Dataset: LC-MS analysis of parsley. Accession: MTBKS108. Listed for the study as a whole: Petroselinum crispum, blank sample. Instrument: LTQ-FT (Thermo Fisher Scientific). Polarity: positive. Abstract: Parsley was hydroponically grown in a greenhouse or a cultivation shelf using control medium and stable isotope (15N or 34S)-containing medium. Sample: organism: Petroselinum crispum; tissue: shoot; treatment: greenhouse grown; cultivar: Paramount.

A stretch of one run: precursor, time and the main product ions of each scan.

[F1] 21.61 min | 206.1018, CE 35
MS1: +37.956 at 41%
Peak m/z | height
:-: | :-:
89.963 | 0.02
160.091 | 0.07
170.063 | 0.04
184.155 | 0.02
188.011 | 1.00

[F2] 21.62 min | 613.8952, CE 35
Peak m/z | height
:-: | :-:
293.120 | 0.28
355.157 | 0.64
484.266 | 1.00
485.236 | 0.11
510.116 | 0.06
553.187 | 0.15
594.998 | 0.08
596.026 | 0.40
597.203 | 0.08

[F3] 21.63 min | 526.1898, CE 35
Peak m/z | height
:-: | :-:
181.876 | 0.88
182.898 | 0.41
231.913 | 0.21
232.794 | 0.42
296.185 | 0.51
316.248 | 0.15
345.115 | 0.33
347.178 | 0.26
364.256 | 0.28
392.288 | 0.41
394.108 | 0.25
394.958 | 0.13
397.362 | 0.21
435.912 | 0.59
467.194 | 0.24
481.792 | 0.21
484.484 | 0.23
495.805 | 0.22
508.252 | 1.00

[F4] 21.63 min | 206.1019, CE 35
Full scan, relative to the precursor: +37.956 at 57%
Peak m/z | height
:-: | :-:
83.997 | 0.02
89.927 | 0.04
159.936 | 0.06
164.958 | 0.03
170.098 | 0.07
177.982 | 0.04
183.068 | 0.02
184.099 | 0.03
187.997 | 1.00
197.090 | 0.02

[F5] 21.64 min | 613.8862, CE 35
Peak m/z | height
:-: | :-:
275.116 | 0.11
332.252 | 0.19
355.232 | 0.45
404.079 | 0.19
412.018 | 0.15
452.497 | 0.09
466.007 | 0.10
484.096 | 1.00
485.022 | 0.10
532.630 | 0.45
543.559 | 0.14
568.105 | 0.18
578.295 | 0.35
595.135 | 0.24
596.303 | 0.16

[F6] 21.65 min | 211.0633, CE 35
Peak m/z | height
:-: | :-:
105.005 | 0.11
120.951 | 0.04
122.961 | 0.04
138.878 | 0.05
147.015 | 0.03
192.985 | 1.00
193.874 | 0.03

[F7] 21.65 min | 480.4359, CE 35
Peak m/z | height
:-: | :-:
182.020 | 0.92
211.136 | 0.16
228.049 | 0.28
253.025 | 0.33
270.199 | 0.14
289.285 | 0.16
302.804 | 0.33
308.028 | 0.13
318.043 | 0.56
343.838 | 0.21
348.293 | 0.39
351.143 | 0.66
372.786 | 0.15
408.197 | 0.32
409.675 | 0.47
421.417 | 0.15
436.235 | 0.63
437.153 | 0.21
450.219 | 0.19
460.123 | 0.18
462.307 | 1.00
464.250 | 0.17

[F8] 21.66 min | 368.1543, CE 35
Peak m/z | height
:-: | :-:
129.899 | 0.06
132.067 | 1.00
177.083 | 0.03
206.087 | 0.23
233.867 | 0.03
239.046 | 0.03
241.147 | 0.03
256.848 | 0.02
260.053 | 0.02
268.252 | 0.02
279.078 | 0.03
282.796 | 0.03
331.701 | 0.03
338.125 | 0.04
340.355 | 0.02
350.172 | 0.14
351.092 | 0.03

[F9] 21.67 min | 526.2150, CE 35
Peak m/z | height
:-: | :-:
166.138 | 0.25
181.981 | 1.00
182.796 | 0.47
299.142 | 0.20
308.235 | 0.17
320.914 | 0.12
346.238 | 0.37
364.083 | 0.61
365.367 | 0.18
370.857 | 0.25
379.200 | 0.33
396.171 | 0.36
396.990 | 0.32
428.142 | 0.99
429.977 | 0.14
434.338 | 0.62
467.168 | 0.43
473.105 | 0.12
479.776 | 0.39
482.046 | 0.32
508.233 | 0.92

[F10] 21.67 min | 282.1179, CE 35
Peak m/z | height
:-: | :-:
97.005 | 0.08
123.932 | 0.07
125.028 | 0.07
147.097 | 0.13
150.031 | 0.12
173.907 | 0.27
191.035 | 0.08
193.199 | 0.08
194.058 | 0.08
199.972 | 1.00
200.878 | 0.38
223.144 | 0.08
235.201 | 0.08
235.865 | 0.49
239.895 | 0.13
247.082 | 0.17
250.126 | 0.18
254.029 | 0.14
263.948 | 0.45
264.936 | 0.19
266.076 | 0.38
267.084 | 0.13

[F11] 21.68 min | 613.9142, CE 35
Peak m/z | height
:-: | :-:
275.105 | 0.05
283.243 | 0.07
342.246 | 0.06
355.062 | 0.27
381.035 | 0.22
383.898 | 0.07
408.210 | 0.08
409.379 | 0.12
434.199 | 0.09
467.101 | 0.05
484.148 | 1.00
485.039 | 0.63
525.217 | 0.12
539.351 | 0.12
595.805 | 0.24
596.480 | 0.09

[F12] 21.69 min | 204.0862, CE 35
Peak m/z | height
:-: | :-:
59.959 | 0.60
83.909 | 0.08
84.890 | 0.17
96.004 | 0.18
96.906 | 0.06
113.980 | 0.60
125.944 | 0.63
126.832 | 0.08
138.037 | 0.20
144.079 | 0.25
144.982 | 0.52
149.978 | 0.05
156.036 | 0.30
158.173 | 0.06
161.836 | 0.14
162.939 | 0.65
167.974 | 1.00
175.965 | 0.07
180.797 | 0.12
185.998 | 0.83
187.041 | 0.25
189.075 | 0.05

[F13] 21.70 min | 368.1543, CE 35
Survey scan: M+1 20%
Peak m/z | height
:-: | :-:
132.066 | 1.00
206.218 | 0.17
221.059 | 0.04
236.962 | 0.09
239.014 | 0.08
251.006 | 0.05
280.047 | 0.03
303.147 | 0.02
312.388 | 0.03
320.207 | 0.03
321.071 | 0.05
322.161 | 0.11
327.091 | 0.06
332.684 | 0.08
338.191 | 0.04
351.214 | 0.03

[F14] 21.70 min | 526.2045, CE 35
Peak m/z | height
:-: | :-:
181.986 | 0.26
291.892 | 0.24
300.085 | 0.20
307.041 | 0.16
327.892 | 0.25
345.797 | 0.33
350.744 | 0.44
355.046 | 0.20
363.130 | 0.35
365.289 | 0.23
394.400 | 0.39
397.040 | 1.00
421.336 | 0.45
428.457 | 1.00
454.313 | 0.19
486.292 | 0.22
508.151 | 0.46

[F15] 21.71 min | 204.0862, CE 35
Peak m/z | height
:-: | :-:
59.978 | 0.87
82.967 | 0.10
84.028 | 0.04
85.010 | 0.19
95.995 | 0.17
109.929 | 0.03
113.967 | 0.63
125.948 | 0.46
127.013 | 0.06
138.040 | 0.27
144.030 | 0.16
145.055 | 0.74
150.115 | 0.07
156.105 | 0.18
158.054 | 0.10
162.037 | 0.06
163.044 | 0.89
168.060 | 1.00
176.137 | 0.05
180.930 | 0.15
186.112 | 0.84
186.962 | 0.35

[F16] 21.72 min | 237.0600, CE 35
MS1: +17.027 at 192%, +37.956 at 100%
Peak m/z | height
:-: | :-:
151.059 | 0.06
161.019 | 0.02
166.062 | 1.00
167.117 | 0.17
176.949 | 0.04
179.192 | 0.09
180.099 | 0.10
180.895 | 0.04
190.865 | 0.10
191.963 | 0.31
196.030 | 0.03
201.178 | 0.04
209.076 | 0.14
219.096 | 0.19
219.915 | 0.09
221.007 | 0.19
228.109 | 0.04

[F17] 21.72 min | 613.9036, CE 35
Peak m/z | height
:-: | :-:
231.103 | 0.03
319.920 | 0.03
355.198 | 1.00
356.253 | 0.05
373.396 | 0.03
390.844 | 0.02
465.896 | 0.04
477.407 | 0.02
478.574 | 0.03
481.384 | 0.07
484.152 | 0.94
485.124 | 0.26
500.454 | 0.05
595.416 | 0.21
596.186 | 0.06
597.200 | 0.02

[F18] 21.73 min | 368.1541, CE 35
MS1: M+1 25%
Peak m/z | height
:-: | :-:
130.168 | 0.02
131.994 | 1.00
160.018 | 0.03
206.172 | 0.24
221.241 | 0.03
237.095 | 0.04
258.932 | 0.02
324.231 | 0.02
338.281 | 0.08
341.999 | 0.03
349.901 | 0.11
350.729 | 0.14

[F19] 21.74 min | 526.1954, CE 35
Peak m/z | height
:-: | :-:
182.077 | 0.45
258.010 | 0.27
296.239 | 0.49
336.317 | 0.19
337.239 | 0.22
346.050 | 0.14
350.286 | 0.20
351.072 | 0.23
364.358 | 0.30
397.046 | 1.00
404.298 | 0.95
436.284 | 0.27
438.089 | 0.25
466.084 | 0.39
467.921 | 0.47
481.882 | 0.16
485.367 | 0.97
506.287 | 0.97

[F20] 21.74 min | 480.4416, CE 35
Peak m/z | height
:-: | :-:
182.185 | 0.46
214.059 | 0.17
270.217 | 0.08
279.030 | 0.16
281.261 | 0.11
299.966 | 0.08
303.330 | 0.12
304.977 | 0.16
317.951 | 0.57
348.047 | 0.10
350.968 | 1.00
371.989 | 0.09
375.111 | 0.24
382.048 | 0.08
388.046 | 0.09
390.008 | 0.08
407.275 | 0.09
419.513 | 0.37
427.093 | 0.10
436.295 | 0.09
462.097 | 0.64
463.144 | 0.15

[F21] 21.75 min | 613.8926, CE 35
Peak m/z | height
:-: | :-:
355.054 | 0.67
356.215 | 0.10
409.181 | 0.04
466.171 | 0.02
467.307 | 0.03
484.237 | 1.00
485.195 | 0.16
538.176 | 0.03
595.160 | 0.17
596.136 | 0.05

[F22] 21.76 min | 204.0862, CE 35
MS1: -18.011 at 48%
Peak m/z | height
:-: | :-:
59.955 | 0.82
84.954 | 0.19
95.956 | 0.14
113.984 | 0.53
126.083 | 0.37
127.025 | 0.06
132.052 | 0.05
137.981 | 0.20
144.110 | 0.17
144.929 | 0.59
150.042 | 0.05
156.054 | 0.20
157.826 | 0.06
159.868 | 0.06
162.063 | 0.19
163.016 | 1.00
168.101 | 0.84
175.941 | 0.06
180.919 | 0.14
183.127 | 0.05
186.017 | 0.92
187.033 | 0.31

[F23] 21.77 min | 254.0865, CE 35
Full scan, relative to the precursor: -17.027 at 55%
Peak m/z | height
:-: | :-:
176.103 | 0.03
208.162 | 0.03
210.203 | 0.08
218.870 | 0.87
235.153 | 0.02
236.032 | 0.30
236.788 | 1.00

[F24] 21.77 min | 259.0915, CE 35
Peak m/z | height
:-: | :-:
129.920 | 1.00
198.934 | 0.12
213.015 | 0.03
241.144 | 0.09

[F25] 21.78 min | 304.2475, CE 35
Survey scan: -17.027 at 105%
Peak m/z | height
:-: | :-:
129.904 | 0.03
168.830 | 0.03
172.853 | 0.03
212.048 | 0.02
214.973 | 0.03
218.902 | 0.05
232.123 | 0.02
257.033 | 0.03
257.969 | 0.15
258.832 | 0.03
259.770 | 0.02
262.848 | 0.51
273.696 | 0.03
274.725 | 0.05
276.077 | 0.04
280.763 | 0.09
282.281 | 0.03
283.799 | 0.02
286.193 | 1.00
286.919 | 0.49

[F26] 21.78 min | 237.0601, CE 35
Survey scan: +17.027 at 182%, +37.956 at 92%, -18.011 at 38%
Peak m/z | height
:-: | :-:
130.972 | 0.03
134.890 | 0.02
151.032 | 0.11
161.005 | 0.02
166.014 | 1.00
167.107 | 0.17
175.040 | 0.03
179.163 | 0.03
180.151 | 0.14
190.208 | 0.03
191.144 | 0.07
192.067 | 0.27
192.908 | 0.03
196.005 | 0.05
207.024 | 0.02
209.182 | 0.12
218.961 | 0.23
219.855 | 0.10
221.067 | 0.11
222.254 | 0.03
227.905 | 0.03

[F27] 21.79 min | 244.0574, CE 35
Peak m/z | height
:-: | :-:
102.882 | 0.04
128.040 | 0.05
133.097 | 0.08
144.007 | 0.04
159.930 | 0.05
161.179 | 0.04
182.111 | 0.11
183.007 | 0.04
187.108 | 0.05
198.107 | 0.49
200.242 | 0.12
201.046 | 0.17
202.089 | 0.11
203.014 | 0.20
207.113 | 0.06
209.079 | 0.05
213.799 | 0.06
216.043 | 0.21
217.934 | 0.05
226.172 | 1.00
227.085 | 0.36
234.824 | 0.33

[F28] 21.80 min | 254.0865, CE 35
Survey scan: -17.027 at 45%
Peak m/z | height
:-: | :-:
150.976 | 0.02
163.057 | 0.03
176.043 | 0.02
208.208 | 0.03
209.951 | 0.16
218.894 | 1.00
234.854 | 0.02
236.128 | 0.44
236.901 | 0.78

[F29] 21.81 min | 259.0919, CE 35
Peak m/z | height
:-: | :-:
129.999 | 1.00
146.080 | 0.03
199.075 | 0.07
213.100 | 0.02
241.071 | 0.05

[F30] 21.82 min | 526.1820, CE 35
Peak m/z | height
:-: | :-:
288.080 | 0.12
299.121 | 0.21
300.263 | 0.16
303.708 | 0.08
320.967 | 0.22
349.995 | 0.36
361.408 | 0.30
363.838 | 0.63
378.917 | 0.21
396.471 | 0.74
397.210 | 0.61
418.065 | 0.13
432.171 | 0.28
461.322 | 0.21
508.316 | 1.00
509.565 | 0.15

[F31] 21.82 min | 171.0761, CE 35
Peak m/z | height
:-: | :-:
55.056 | 0.02
71.022 | 0.03
71.901 | 0.13
83.081 | 0.04
89.018 | 1.00
90.996 | 0.03
93.089 | 0.06
95.994 | 0.02
97.032 | 0.03
99.048 | 0.05
107.045 | 0.03
110.900 | 0.07
112.920 | 0.03
124.972 | 0.19
134.916 | 0.04
139.053 | 0.28
143.070 | 0.26
147.850 | 0.03
153.046 | 0.53
154.189 | 0.02

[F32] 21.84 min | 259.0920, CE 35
Peak m/z | height
:-: | :-:
129.997 | 1.00
199.045 | 0.06
241.023 | 0.05

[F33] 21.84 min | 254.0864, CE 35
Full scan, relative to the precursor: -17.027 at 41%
Peak m/z | height
:-: | :-:
206.020 | 0.04
208.199 | 0.05
210.102 | 0.10
212.913 | 0.04
219.064 | 0.91
236.132 | 0.43
236.880 | 1.00

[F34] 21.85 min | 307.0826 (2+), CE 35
Peak m/z | height
:-: | :-:
129.935 | 0.81
132.036 | 0.03
164.052 | 0.06
176.095 | 0.05
179.027 | 0.03
231.143 | 0.03
242.734 | 0.30
260.875 | 0.06
269.588 | 0.29
275.587 | 0.51
289.172 | 0.04
298.509 | 0.77
299.240 | 0.06
355.087 | 1.00
356.227 | 0.04
381.076 | 0.07
409.224 | 0.14
466.044 | 0.04
484.173 | 0.64
485.160 | 0.04
538.234 | 0.16

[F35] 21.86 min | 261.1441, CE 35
Peak m/z | height
:-: | :-:
86.004 | 0.03
129.890 | 0.64
131.004 | 0.14
132.100 | 0.47
145.998 | 0.04
147.938 | 0.23
154.988 | 0.04
171.154 | 0.04
172.842 | 0.04
187.236 | 0.04
191.149 | 0.02
200.951 | 0.06
201.958 | 0.03
206.054 | 0.03
215.041 | 0.24
217.103 | 0.05
219.944 | 0.45
224.853 | 0.05
230.195 | 0.02
231.042 | 0.09
232.991 | 0.15
243.067 | 1.00

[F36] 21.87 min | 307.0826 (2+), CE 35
Peak m/z | height
:-: | :-:
129.963 | 0.90
164.098 | 0.06
176.155 | 0.03
231.103 | 0.03
242.659 | 0.34
260.557 | 0.03
269.608 | 0.34
275.588 | 0.62
289.248 | 0.05
290.200 | 0.02
298.521 | 0.85
299.130 | 0.03
355.082 | 1.00
356.203 | 0.03
380.980 | 0.06
409.224 | 0.15
466.244 | 0.04
484.145 | 0.65
485.173 | 0.03
538.227 | 0.19

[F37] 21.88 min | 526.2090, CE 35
Peak m/z | height
:-: | :-:
243.939 | 0.16
273.792 | 0.43
277.062 | 0.23
337.202 | 0.42
353.097 | 0.19
363.971 | 0.20
365.320 | 0.75
379.937 | 0.12
392.087 | 0.32
396.814 | 1.00
405.804 | 0.10
409.270 | 0.19
417.821 | 0.10
466.270 | 0.60
467.425 | 0.29
485.208 | 0.77
508.236 | 0.39

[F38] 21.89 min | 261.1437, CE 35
Peak m/z | height
:-: | :-:
83.884 | 0.06
86.049 | 0.06
121.008 | 0.02
128.915 | 0.06
130.001 | 0.64
130.965 | 0.12
131.953 | 0.52
139.100 | 0.03
148.072 | 0.27
148.884 | 0.03
156.818 | 0.02
185.207 | 0.03
187.179 | 0.03
201.053 | 0.09
201.932 | 0.04
215.081 | 0.11
219.948 | 0.46
225.077 | 0.10
228.985 | 0.07
230.996 | 0.05
233.012 | 0.05
243.063 | 1.00

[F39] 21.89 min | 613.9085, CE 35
Peak m/z | height
:-: | :-:
355.097 | 0.67
356.162 | 0.07
409.182 | 0.06
466.321 | 0.08
484.189 | 1.00
485.216 | 0.19
538.209 | 0.04
595.254 | 0.16
596.374 | 0.04

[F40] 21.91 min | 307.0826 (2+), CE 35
Peak m/z | height
:-: | :-:
129.955 | 0.98
164.005 | 0.06
176.068 | 0.04
179.025 | 0.02
231.027 | 0.02
242.663 | 0.31
260.598 | 0.04
261.276 | 0.02
269.590 | 0.33
275.518 | 0.52
276.148 | 0.04
289.152 | 0.03
298.547 | 0.94
299.248 | 0.05
355.080 | 1.00
356.039 | 0.03
381.012 | 0.08
409.039 | 0.12
484.116 | 0.66
485.247 | 0.04
538.158 | 0.17

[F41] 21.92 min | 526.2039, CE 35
Peak m/z | height
:-: | :-:
183.225 | 0.09
303.992 | 0.10
337.846 | 0.25
346.243 | 0.07
352.341 | 0.21
362.130 | 0.11
364.125 | 0.27
365.277 | 0.28
374.190 | 0.16
379.702 | 0.13
391.970 | 0.06
395.116 | 0.12
397.233 | 1.00
461.352 | 0.16
482.128 | 0.17
490.204 | 0.25
506.253 | 0.12
508.089 | 0.17
509.481 | 0.08

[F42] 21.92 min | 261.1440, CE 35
Peak m/z | height
:-: | :-:
85.904 | 0.02
99.048 | 0.03
118.848 | 0.03
129.970 | 0.38
131.010 | 0.14
131.979 | 0.41
147.083 | 0.02
148.026 | 0.11
149.051 | 0.03
155.117 | 0.04
181.118 | 0.03
200.993 | 0.23
202.172 | 0.03
215.115 | 0.19
216.864 | 0.04
219.962 | 0.28
230.760 | 0.03
233.047 | 0.09
238.055 | 0.02
243.072 | 1.00
244.059 | 0.07

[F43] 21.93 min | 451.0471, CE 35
Peak m/z | height
:-: | :-:
183.226 | 0.05
203.026 | 0.12
217.107 | 0.05
244.842 | 0.06
271.301 | 0.07
289.173 | 0.60
301.956 | 0.17
317.094 | 0.07
318.221 | 0.14
320.089 | 0.07
321.281 | 0.14
321.988 | 0.13
354.898 | 0.06
358.415 | 0.09
363.100 | 0.07
365.165 | 0.17
385.477 | 0.06
390.960 | 0.98
391.982 | 0.06
405.271 | 0.09
407.247 | 0.35
433.059 | 1.00

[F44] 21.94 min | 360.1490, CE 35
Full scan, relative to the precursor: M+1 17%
Peak m/z | height
:-: | :-:
126.868 | 0.03
152.201 | 0.02
160.007 | 0.03
180.080 | 0.06
196.095 | 0.03
197.238 | 0.04
198.034 | 0.12
244.143 | 0.03
270.247 | 0.04
282.757 | 0.05
288.945 | 0.19
300.258 | 0.03
314.210 | 0.08
322.266 | 0.03
324.105 | 0.09
324.936 | 1.00
330.080 | 0.04
331.166 | 0.04
332.132 | 0.04
341.412 | 0.04

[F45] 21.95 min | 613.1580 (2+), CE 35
Peak m/z | height
:-: | :-:
355.125 | 0.73
409.076 | 0.03
466.298 | 0.03
484.147 | 1.00
538.228 | 0.03
595.246 | 0.22

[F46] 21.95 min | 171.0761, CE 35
Peak m/z | height
:-: | :-:
88.936 | 1.00
96.930 | 0.07
110.875 | 0.07
124.952 | 0.20
139.029 | 0.16
153.085 | 0.48
154.025 | 0.04
156.121 | 0.03
161.989 | 0.03

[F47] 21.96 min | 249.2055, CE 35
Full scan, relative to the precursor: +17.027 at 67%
Peak m/z | height
:-: | :-:
101.032 | 0.04
114.841 | 0.26
116.894 | 0.11
173.033 | 1.00
175.202 | 0.06
193.097 | 0.03
202.951 | 0.02
205.055 | 0.02
230.996 | 0.25

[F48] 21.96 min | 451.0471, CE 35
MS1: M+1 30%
Peak m/z | height
:-: | :-:
244.966 | 0.08
258.919 | 0.06
275.315 | 0.04
277.221 | 0.05
289.205 | 0.39
300.972 | 0.18
319.964 | 0.12
321.909 | 0.25
328.984 | 0.04
357.924 | 0.06
361.214 | 0.18
387.073 | 0.04
391.057 | 0.82
391.963 | 0.10
394.949 | 0.05
403.337 | 0.05
405.084 | 0.07
407.157 | 0.29
433.084 | 1.00
433.952 | 0.05
435.424 | 0.08
442.526 | 0.05

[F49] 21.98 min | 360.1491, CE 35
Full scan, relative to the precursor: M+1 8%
Peak m/z | height
:-: | :-:
129.026 | 0.02
162.952 | 0.03
178.006 | 0.03
179.060 | 0.07
180.069 | 0.15
196.060 | 0.06
198.139 | 0.17
225.958 | 0.04
254.846 | 0.03
259.128 | 0.03
270.302 | 0.03
276.769 | 0.04
288.188 | 0.05
289.200 | 0.14
300.108 | 0.02
307.205 | 0.04
313.943 | 0.08
324.066 | 0.18
324.795 | 0.96
341.671 | 0.23
342.888 | 1.00
350.946 | 0.14

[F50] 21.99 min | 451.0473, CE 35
Peak m/z | height
:-: | :-:
203.011 | 0.04
245.088 | 0.06
285.044 | 0.05
288.058 | 0.08
289.207 | 0.20
301.208 | 0.12
315.031 | 0.05
317.116 | 0.05
322.171 | 0.04
330.112 | 0.04
336.202 | 0.05
353.098 | 0.08
357.208 | 0.04
358.382 | 0.03
361.007 | 0.10
389.143 | 0.10
391.202 | 0.83
404.498 | 0.05
405.167 | 0.11
407.097 | 0.38
433.034 | 1.00
435.346 | 0.07

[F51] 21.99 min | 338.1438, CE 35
Peak m/z | height
:-: | :-:
129.996 | 1.00
132.086 | 0.07
162.952 | 0.02
176.207 | 0.04
202.035 | 0.03
206.957 | 0.06
251.173 | 0.02
291.253 | 0.04
291.952 | 0.57
293.974 | 0.03
315.076 | 0.03
320.188 | 0.08

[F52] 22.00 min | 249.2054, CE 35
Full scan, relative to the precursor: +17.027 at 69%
Peak m/z | height
:-: | :-:
100.962 | 0.05
115.069 | 0.24
116.941 | 0.10
150.996 | 0.02
173.016 | 1.00
174.941 | 0.08
188.993 | 0.03
193.106 | 0.03
203.000 | 0.03
220.817 | 0.03
231.087 | 0.30

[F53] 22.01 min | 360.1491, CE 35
Peak m/z | height
:-: | :-:
126.970 | 0.03
131.964 | 0.04
159.862 | 0.04
177.831 | 0.06
180.106 | 0.06
182.129 | 0.03
198.023 | 0.10
204.149 | 0.03
245.078 | 0.04
258.992 | 0.06
274.017 | 0.06
279.182 | 0.04
286.857 | 0.03
289.041 | 0.09
295.105 | 0.06
313.193 | 0.05
323.681 | 0.04
324.863 | 0.92
332.254 | 0.03
341.830 | 0.39
342.815 | 1.00
350.716 | 0.27

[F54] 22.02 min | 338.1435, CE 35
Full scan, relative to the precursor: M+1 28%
Peak m/z | height
:-: | :-:
130.018 | 1.00
131.871 | 0.06
162.885 | 0.02
175.044 | 0.02
176.085 | 0.03
207.123 | 0.04
208.839 | 0.08
278.018 | 0.02
291.859 | 0.60
293.994 | 0.03
320.089 | 0.14
321.004 | 0.03

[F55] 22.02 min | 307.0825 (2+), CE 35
Peak m/z | height
:-: | :-:
129.882 | 0.99
131.028 | 0.04
132.087 | 0.02
176.063 | 0.05
179.070 | 0.08
242.642 | 0.34
246.709 | 0.02
260.614 | 0.04
269.692 | 0.38
275.724 | 0.44
298.656 | 0.90
299.679 | 0.03
355.122 | 1.00
356.177 | 0.12
357.154 | 0.02
381.064 | 0.05
409.205 | 0.12
466.239 | 0.02
484.187 | 0.65
485.187 | 0.11
538.154 | 0.15
539.325 | 0.03

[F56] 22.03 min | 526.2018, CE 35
Peak m/z | height
:-: | :-:
277.189 | 0.03
286.089 | 0.14
335.366 | 0.07
336.146 | 0.07
337.009 | 0.09
363.666 | 0.11
364.426 | 0.09
384.385 | 0.06
397.005 | 1.00
420.244 | 0.05
428.080 | 0.07
467.723 | 0.16
479.684 | 0.06
496.543 | 0.03
507.973 | 0.26

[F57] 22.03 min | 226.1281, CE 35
Peak m/z | height
:-: | :-:
162.856 | 0.12
179.926 | 0.04
208.963 | 1.00

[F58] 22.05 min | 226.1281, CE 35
Peak m/z | height
:-: | :-:
179.999 | 0.03
208.215 | 0.32
208.931 | 1.00

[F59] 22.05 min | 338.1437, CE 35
Peak m/z | height
:-: | :-:
130.027 | 1.00
132.037 | 0.07
162.983 | 0.03
201.905 | 0.02
207.109 | 0.07
208.948 | 0.08
273.260 | 0.03
291.856 | 0.64
329.077 | 0.05

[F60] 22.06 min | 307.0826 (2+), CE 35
Peak m/z | height
:-: | :-:
129.963 | 1.00
130.957 | 0.04
161.999 | 0.03
176.084 | 0.04
179.050 | 0.07
242.617 | 0.33
260.979 | 0.04
269.725 | 0.36
275.666 | 0.53
289.109 | 0.03
298.506 | 0.63
299.324 | 0.19
355.117 | 1.00
356.145 | 0.12
357.013 | 0.03
381.037 | 0.07
409.204 | 0.12
484.178 | 0.61
485.238 | 0.11
486.207 | 0.03
538.142 | 0.15
539.295 | 0.04

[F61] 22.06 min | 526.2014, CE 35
Peak m/z | height
:-: | :-:
181.890 | 0.09
198.957 | 0.25
244.025 | 0.15
300.354 | 0.18
304.102 | 0.07
307.064 | 0.08
317.821 | 0.14
334.987 | 0.19
346.052 | 0.28
351.054 | 0.13
354.727 | 0.20
364.270 | 0.27
391.916 | 0.15
397.117 | 1.00
405.966 | 0.04
460.308 | 0.10
508.325 | 0.16
510.068 | 0.21

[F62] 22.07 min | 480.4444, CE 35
Peak m/z | height
:-: | :-:
164.033 | 0.08
182.034 | 0.34
304.028 | 0.21
304.971 | 0.23
307.383 | 0.07
318.084 | 0.12
325.086 | 0.08
334.224 | 0.07
347.780 | 0.20
348.924 | 0.39
351.007 | 0.51
377.045 | 0.14
382.282 | 0.11
384.465 | 0.15
413.003 | 0.14
417.995 | 0.40
419.121 | 0.11
421.048 | 0.12
434.107 | 0.10
435.923 | 0.20
437.213 | 0.11
462.029 | 1.00

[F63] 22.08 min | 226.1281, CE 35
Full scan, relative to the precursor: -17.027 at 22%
Peak m/z | height
:-: | :-:
162.901 | 0.11
180.125 | 0.03
208.077 | 0.16
208.812 | 1.00
